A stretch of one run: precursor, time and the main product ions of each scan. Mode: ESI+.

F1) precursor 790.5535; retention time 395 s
(114.087 2628)|(133.085 7626)|(177.109 7290)|(221.138 3051)|(265.166 2966)|(315.285 3391)|(365.131 2966)|(411.371 2288)|(515.920 2628)|(548.234 2458)|(735.479 2712)|(773.564 9744)|(774.561 10000)|(775.559 3813)

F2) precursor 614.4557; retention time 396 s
(131.023 736)|(133.037 3717)|(177.050 770)|(221.056 925)|(271.162 1319)|(315.175 685)|(336.984 1130)|(381.215 685)|(399.214 1079)|(415.104 2209)|(517.189 1113)|(597.244 10000)|(598.245 3700)|(599.243 959)

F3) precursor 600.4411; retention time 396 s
(133.037 1686)|(177.048 1239)|(257.155 2237)|(261.017 981)|(301.167 1170)|(365.005 1634)|(389.189 895)|(415.103 2495)|(517.192 2787)|(518.183 981)|(583.234 10000)|(584.234 2306)|(597.251 826)|(598.250 1170)

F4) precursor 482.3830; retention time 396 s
(133.038 4026)|(177.047 4668)|(195.055 1135)|(199.055 1071)|(221.057 1221)|(239.064 878)|(265.071 835)|(271.165 1414)|(283.074 8071)|(435.202 835)|(463.208 900)|(465.210 10000)|(466.214 4026)|(467.223 1906)

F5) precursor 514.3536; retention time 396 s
(133.038 3515)|(221.054 1328)|(406.100 1640)|(415.116 1406)|(464.662 1172)|(487.145 1250)|(497.172 2421)|(505.683 10000)|(506.185 8947)|(506.689 2968)|(508.158 2656)|(508.666 2812)|(509.163 1562)|(512.234 6207)

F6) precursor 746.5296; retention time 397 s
(133.040 3410)|(134.041 1900)|(138.057 1956)|(177.046 3128)|(183.145 2179)|(221.060 1956)|(265.071 1900)|(315.175 1732)|(354.101 1788)|(397.114 2795)|(466.155 1788)|(685.268 1900)|(729.271 10000)|(730.275 5754)

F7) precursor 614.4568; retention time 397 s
(132.990 2785)|(173.033 863)|(176.985 2130)|(220.980 1185)|(264.977 1059)|(271.070 863)|(282.967 610)|(315.063 1139)|(336.867 714)|(414.957 3511)|(553.041 863)|(597.031 10000)|(598.033 4487)|(599.030 1473)

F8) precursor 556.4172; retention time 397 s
(132.988 3638)|(176.984 2003)|(213.066 761)|(220.978 1014)|(257.065 1558)|(264.977 837)|(301.058 811)|(302.063 621)|(308.971 646)|(370.963 1901)|(539.031 10000)|(540.034 2675)|(541.034 1978)|(554.029 621)

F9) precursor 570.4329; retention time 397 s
(132.990 702)|(176.985 1609)|(221.982 462)|(264.976 364)|(271.065 569)|(282.980 427)|(315.063 676)|(326.967 382)|(352.961 436)|(370.962 3138)|(371.964 631)|(509.036 400)|(553.035 10000)|(554.040 2249)

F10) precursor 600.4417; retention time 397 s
(132.988 4029)|(176.983 3413)|(183.084 1895)|(206.988 1659)|(260.920 1800)|(301.049 2132)|(364.877 4219)|(370.968 1848)|(414.956 2132)|(415.956 1659)|(583.022 10000)|(584.027 3269)|(597.034 2701)|(598.049 5212)

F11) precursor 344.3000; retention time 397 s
(104.957 5586)|(105.959 989)|(106.010 5400)|(132.988 644)|(162.958 10000)|(163.959 1333)|(175.041 759)|(205.986 690)|(215.991 667)|(219.058 804)|(236.951 598)|(237.055 598)|(283.061 2023)|(311.036 1218)

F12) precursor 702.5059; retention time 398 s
(104.958 1452)|(132.990 1690)|(162.959 2614)|(176.984 1531)|(183.081 1690)|(220.981 1320)|(271.068 1874)|(342.907 2058)|(364.875 5673)|(604.993 10000)|(605.997 7311)|(685.022 8130)|(686.023 3536)|(687.025 1742)

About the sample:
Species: Homo sapiens
Acquired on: maXis
Material: skin swab
Title: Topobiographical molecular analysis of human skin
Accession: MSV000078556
